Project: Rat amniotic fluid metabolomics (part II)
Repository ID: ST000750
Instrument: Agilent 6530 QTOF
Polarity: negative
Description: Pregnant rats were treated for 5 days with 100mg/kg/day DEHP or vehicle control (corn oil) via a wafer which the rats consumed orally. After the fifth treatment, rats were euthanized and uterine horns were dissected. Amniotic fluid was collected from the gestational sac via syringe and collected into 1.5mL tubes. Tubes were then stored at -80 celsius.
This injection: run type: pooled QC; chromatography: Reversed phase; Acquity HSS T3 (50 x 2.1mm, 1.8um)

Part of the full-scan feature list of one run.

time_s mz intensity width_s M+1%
110 228.031 1.5e4 6 12
122 215.033 6.4e3 34 11
122 131.035 5.4e3 4 -
124 145.051 7.7e3 4 -
125 245.114 8.5e3 8 13
129 207.077 1.3e4 9 14
129 115.040 8.6e4 15 7
129 275.065 5.3e3 9 14
130 190.050 5.9e3 8 -
130 373.125 6.7e3 5 19
131 293.054 7.3e3 7 15
133 183.027 8.0e3 16 7
135 365.135 1.0e4 9 26
139 174.956 1.2e4 45 6
140 277.085 5.6e3 4 -
142 309.109 7.0e3 7 -
144 131.035 6.5e3 7 8
144 419.047 5.2e3 10 -
145 294.030 9.6e3 12 -
145 188.093 8.7e3 4 -
145 344.134 5.9e3 9 23
146 284.015 6.1e3 11 -
146 583.118 8.0e3 8 -
147 232.059 6.0e4 10 12
147 245.114 8.6e3 4 -
147 222.030 1.4e4 10 13
148 164.071 8.9e5 8 10
148 683.268 1.0e5 8 39
148 419.118 1.1e4 9 24
148 329.150 1.0e4 7 21
148 547.142 6.0e3 7 -
148 188.986 1.2e5 7 7
148 712.221 7.0e4 7 41
148 351.132 4.4e4 8 21
148 564.193 3.1e4 8 32
148 413.103 1.5e4 8 25
148 260.059 1.2e4 9 -
148 147.044 8.7e3 7 -
148 593.146 7.4e3 8 36
148 532.177 7.0e3 8 35
148 538.194 6.4e3 8 34
149 548.147 5.2e3 8 -
150 117.055 8.4e3 5 -
151 300.046 5.7e3 11 -
164 277.060 3.8e4 7 11
164 287.088 2.2e4 7 15
164 241.083 7.7e3 6 12
166 174.956 1.4e4 28 -
167 309.109 7.0e3 4 20
170 165.032 8.7e3 8 -
172 117.056 1.1e4 8 9
179 172.991 6.4e4 6 9
180 414.085 5.9e3 6 27
192 287.094 5.2e3 27 -
193 348.061 7.5e3 25 16
194 354.078 6.2e3 28 -
194 286.091 4.1e4 26 -
194 278.060 5.5e3 27 -
196 88.041 9.1e3 9 -
196 521.167 7.9e3 8 24
196 338.049 6.2e3 26 -
196 517.155 6.2e3 14 25
196 527.179 5.6e3 15 30
196 218.104 1.1e6 9 10
196 437.215 6.6e5 4 20
196 459.197 1.2e5 5 19
196 254.080 7.6e4 8 11
196 276.062 1.6e4 27 -
196 700.289 1.3e4 4 34
196 694.271 1.3e4 4 31
196 316.071 9.4e3 10 13
196 935.363 5.5e3 4 44
197 96.961 5.4e3 16 -
197 212.002 1.2e4 7 12
207 174.956 1.5e4 14 6
208 185.043 5.4e3 11 -
209 117.056 3.5e4 5 7
212 333.040 6.1e3 10 -
212 218.103 2.1e4 8 12
213 271.070 2.9e4 9 16
214 203.083 3.3e5 6 13
214 407.173 7.2e4 5 25
214 429.155 3.8e4 6 28
214 239.060 1.6e4 6 -
214 411.163 1.2e4 5 27
214 241.055 1.1e4 6 16
214 491.123 6.0e3 7 30
214 261.041 1.8e4 8 15
214 299.070 6.5e3 9 -
214 433.145 6.4e3 6 30
215 202.108 4.2e4 6 -
215 273.065 1.1e4 9 15
215 238.085 9.2e3 7 -
228 181.050 1.7e4 6 11
228 203.002 9.7e3 4 10
231 254.081 6.4e4 6 13
231 218.105 5.9e4 5 13
232 264.110 1.1e4 5 14
258 129.056 2.2e5 7 7
258 197.043 2.1e4 9 10
